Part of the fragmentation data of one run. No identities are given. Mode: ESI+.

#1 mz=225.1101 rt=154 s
101.051 0.54
119.086 0.48
137.062 0.44
137.082 0.13
161.072 0.42
163.110 0.39
167.097 0.61
175.027 0.60
178.086 0.45
189.095 0.45
207.097 0.45
207.140 1.00
209.114 0.31

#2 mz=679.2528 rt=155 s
337.105 0.55
338.106 0.13
365.136 1.00
366.131 0.26
367.138 0.06

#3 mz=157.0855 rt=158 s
82.899 0.16
83.089 0.94
93.066 0.15
94.054 0.04
96.089 0.15
97.067 0.10
106.949 0.08
110.096 0.11
111.040 0.10
111.079 1.00
112.074 0.09
112.091 0.24
129.092 0.32
139.053 0.05
139.078 0.52
140.075 0.13
157.083 0.63

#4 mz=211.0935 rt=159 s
101.064 0.11
105.031 0.36
107.045 0.08
109.103 0.05
123.039 0.08
135.034 0.08
149.057 0.62
153.080 0.10
154.978 0.10
159.118 0.08
167.073 0.09
175.110 0.09
193.107 0.09
193.129 0.19
194.115 0.03
195.095 0.07
195.145 0.09
207.006 0.09
211.093 1.00

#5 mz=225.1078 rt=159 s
121.005 0.04
121.028 0.12
127.105 0.10
135.033 0.07
143.100 0.06
151.112 0.05
165.052 0.17
165.093 0.06
167.069 0.09
179.112 0.05
183.045 0.04
183.067 0.04
183.091 0.02
189.077 0.09
191.131 0.07
207.123 0.12
208.136 0.05
208.998 0.05
209.150 0.22
214.980 0.04
225.106 1.00

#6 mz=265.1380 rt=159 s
105.005 0.08
105.030 0.12
108.076 0.10
132.091 0.09
149.026 0.07
149.097 0.18
155.145 0.07
160.990 0.17
167.151 0.07
169.157 0.05
171.027 0.11
175.002 0.09
177.101 0.07
189.051 0.09
191.069 0.14
195.166 0.09
197.016 0.07
204.071 0.09
207.080 0.18
207.101 0.13
210.158 0.09
221.118 0.07
233.061 0.08
246.996 0.10
249.061 0.18
259.114 0.09
260.961 0.09
265.138 1.00

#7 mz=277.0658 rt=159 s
95.075 0.07
119.083 0.06
127.044 0.20
129.059 0.04
135.988 0.13
155.076 0.12
164.070 0.10
194.778 0.03
195.038 0.20
204.079 0.14
226.102 0.08
233.082 0.09
233.130 0.11
235.102 0.10
241.141 0.14
247.043 0.09
250.059 0.13
259.092 0.09
277.063 1.00

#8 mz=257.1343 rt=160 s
119.084 0.06
135.083 0.06
143.059 0.05
150.088 0.06
160.994 0.06
163.071 0.04
177.085 0.05
181.122 0.06
197.056 0.04
205.080 0.03
215.090 0.06
220.126 0.04
233.053 0.04
235.043 0.03
235.094 0.03
238.092 0.04
238.228 0.04
239.073 0.05
257.135 1.00

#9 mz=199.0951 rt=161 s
99.034 0.93
105.011 0.83
105.030 1.00
129.917 0.33
139.079 0.81
147.066 0.71
155.085 0.50
180.116 0.55

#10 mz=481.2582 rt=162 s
97.031 0.07
100.978 0.08
107.064 0.07
145.043 0.06
158.995 0.08
159.084 0.08
167.069 0.14
175.076 0.08
187.040 0.05
187.083 0.06
190.057 0.07
205.090 0.11
207.086 0.07
207.103 0.11
220.114 0.06
223.068 0.05
247.085 0.09
250.128 0.06
251.122 0.10
267.137 0.08
273.108 0.06
277.170 0.08
293.128 0.08
295.168 0.06
305.099 0.06
337.092 0.06
363.139 0.05
481.253 1.00

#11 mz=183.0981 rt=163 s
95.048 0.09
97.967 0.08
107.086 0.04
110.091 0.08
118.996 0.13
123.037 0.09
136.061 0.07
141.958 0.05
159.963 0.10
165.094 0.08
165.125 0.12
166.019 0.14
167.107 0.11
167.136 0.10
176.984 0.06
183.100 1.00

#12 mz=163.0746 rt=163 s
105.032 0.24
163.076 1.00

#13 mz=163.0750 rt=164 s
105.033 0.20
106.036 0.14
163.071 1.00

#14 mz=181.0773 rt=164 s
106.037 0.42
111.031 1.00
125.060 0.77
126.999 0.29
139.968 0.91
163.085 0.64
175.086 0.94

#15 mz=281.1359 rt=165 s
83.052 0.71
105.001 0.86
111.080 0.89
111.120 0.75
123.037 0.64
125.056 0.71
137.097 0.76
139.117 0.88
140.119 0.61
140.154 0.64
140.855 0.86
151.097 0.55
155.109 0.55
165.091 0.63
181.078 0.71
183.094 0.63
191.090 0.80
191.103 0.74
195.180 0.86
207.092 1.00
223.127 0.66
247.234 0.76
261.156 0.83
263.091 0.66
263.231 0.82
265.131 0.62
279.112 0.97
279.221 0.61

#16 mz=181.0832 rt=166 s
99.947 0.27
108.081 0.68
122.061 0.95
153.066 0.81
159.971 1.00

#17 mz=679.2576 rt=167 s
337.102 0.57
338.109 0.08
365.133 1.00
366.133 0.17
367.137 0.06

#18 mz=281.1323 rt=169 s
97.098 0.39
99.023 0.49
105.032 0.43
109.066 0.34
112.090 0.51
115.081 0.37
121.029 0.31
150.069 0.42
171.051 0.34
181.045 0.33
207.086 0.30
214.066 0.39
221.120 0.36
225.111 0.57
237.142 0.25
245.229 0.29
247.099 0.25
247.225 0.30
247.242 0.34
255.956 0.38
263.089 0.34
263.128 0.29
263.163 0.28
265.106 0.58
265.144 1.00
279.077 0.37
279.123 0.37
279.164 0.66

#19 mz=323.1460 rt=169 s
141.087 0.07
145.028 0.12
151.071 0.06
159.115 0.08
161.079 0.08
162.074 0.11
179.064 0.06
181.056 0.09
186.969 0.07
205.091 0.06
217.032 0.10
219.100 0.09
231.122 0.06
233.057 0.09
249.036 0.10
249.104 0.18
265.229 0.07
265.265 0.07
271.070 0.05
275.091 0.06
283.263 0.12
303.101 0.07
305.047 0.08
305.130 0.10
306.149 0.07
319.055 0.08
321.121 0.08
323.142 1.00

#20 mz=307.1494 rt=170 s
105.002 0.09
105.022 0.08
105.037 0.14
123.037 0.09
131.074 0.09
138.061 0.09
145.048 0.19
157.093 0.07
163.053 0.12
171.081 0.12
173.026 0.09
173.130 0.07
191.139 0.07
234.997 0.08
244.172 0.08
249.101 0.09
251.199 0.08
270.971 0.08
271.143 0.07
282.032 0.08
285.076 0.12
287.063 0.07
289.152 0.10
289.272 0.16
290.152 0.10
291.164 0.08
305.144 0.23
307.153 1.00

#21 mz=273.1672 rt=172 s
105.065 0.90
133.089 1.00
135.052 0.77
159.103 0.47
177.035 0.66
181.049 0.87
183.083 0.98
239.112 0.77
255.097 0.69
255.163 0.97

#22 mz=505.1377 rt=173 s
153.055 0.56
171.081 0.64
192.070 0.66
197.091 0.65
215.040 0.59
215.061 0.69
220.027 0.59
237.064 0.62
239.058 0.70
245.073 0.59
249.083 0.56
263.123 0.97
265.070 0.55
265.143 0.53
267.158 0.86
268.163 0.51
270.039 0.70
270.111 0.62
279.036 0.68
314.050 0.52
327.121 0.71
337.014 0.56
337.103 1.00
345.134 0.56
381.084 0.53
389.174 0.51
474.104 0.51
503.196 0.76

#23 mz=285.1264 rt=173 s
109.101 0.05
115.072 0.13
121.069 0.07
125.098 0.08
135.125 0.07
137.100 0.12
142.100 0.10
167.031 0.07
172.141 0.07
175.092 0.07
195.065 0.06
199.089 0.09
209.198 0.06
211.094 0.20
213.078 0.07
215.112 0.06
220.129 0.07
231.093 0.05
247.245 0.11
249.112 0.07
265.140 0.10
266.158 0.07
266.256 0.10
267.106 0.05
267.176 0.07
269.102 0.05
283.157 0.16
285.130 1.00

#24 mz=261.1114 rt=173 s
109.105 0.14
112.078 0.14
125.097 0.06
143.110 0.11
151.051 0.15
175.075 0.12
189.085 0.13
205.072 0.15
207.137 0.20
209.137 0.17
225.044 0.12
225.118 0.11
225.170 0.04
225.247 0.04
227.051 0.13
227.100 0.16
227.132 0.46
227.169 0.54
228.104 0.11
228.168 0.24
235.029 0.14
235.956 0.16
243.132 0.11
243.154 0.11
244.148 0.10
245.135 0.74
261.113 1.00

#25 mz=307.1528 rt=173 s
115.075 0.10
133.082 0.10
155.098 0.10
167.065 0.07
175.086 0.09
227.051 0.07
229.114 0.08
248.020 0.08
248.065 0.11
249.314 0.03
249.800 0.05
250.098 0.12
253.070 0.08
277.103 0.09
285.098 0.09
289.109 0.14
291.174 0.10
305.104 0.09
305.132 0.15
305.234 0.05
305.252 0.07
307.152 1.00

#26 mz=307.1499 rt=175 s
109.099 0.44
126.067 0.40
127.046 0.59
133.092 0.80
139.070 0.65
141.073 0.38
143.019 0.76
181.050 1.00
209.080 0.71
214.008 0.62
215.016 0.44
241.032 0.34
249.110 0.34
250.967 0.53
262.178 0.53
263.059 0.32
265.105 0.24
273.136 0.23
279.056 0.53
287.106 0.53
289.276 0.48
303.177 0.87
305.134 0.40

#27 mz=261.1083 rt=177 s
109.102 0.14
114.067 0.12
117.051 0.16
143.106 0.15
151.109 0.16
161.103 0.17
181.086 0.09
184.128 0.13
191.130 0.03
197.114 0.09
198.112 0.10
207.093 0.12
209.054 0.10
209.132 0.25
209.158 0.12
216.091 0.17
220.103 0.10
227.166 0.67
232.178 0.09
243.107 0.33
244.104 0.14
245.113 0.09
261.106 1.00

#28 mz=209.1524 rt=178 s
95.074 0.09
97.106 0.06
99.048 0.10
105.025 0.08
105.069 0.08
117.051 0.08
121.101 0.07
123.056 0.10
123.078 0.12
125.061 0.08
149.054 0.12
151.078 0.10
151.104 0.07
152.070 0.10
153.095 0.10
167.056 0.04
173.113 0.09
176.044 0.09
181.086 0.09
191.132 0.17
192.140 0.14
192.177 0.09
193.044 0.07
193.066 0.07
193.090 0.06
200.085 0.09
207.038 0.11
209.150 1.00

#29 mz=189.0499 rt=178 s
173.072 0.12
189.048 1.00

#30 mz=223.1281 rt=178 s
137.073 0.07
139.123 0.07
162.035 0.08
179.097 0.07
181.061 0.06
199.066 0.09
207.101 0.06
207.134 0.09
223.128 1.00

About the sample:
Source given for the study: environmental samples
Instrument: maXis
Study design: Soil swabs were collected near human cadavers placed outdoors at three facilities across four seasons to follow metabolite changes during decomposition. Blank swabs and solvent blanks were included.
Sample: setting: temperate forest facility; method: reverse phase C18, positive ESI, maXis II; material: soil swab near human cadaver; treatment: cadaver decomposition
Study: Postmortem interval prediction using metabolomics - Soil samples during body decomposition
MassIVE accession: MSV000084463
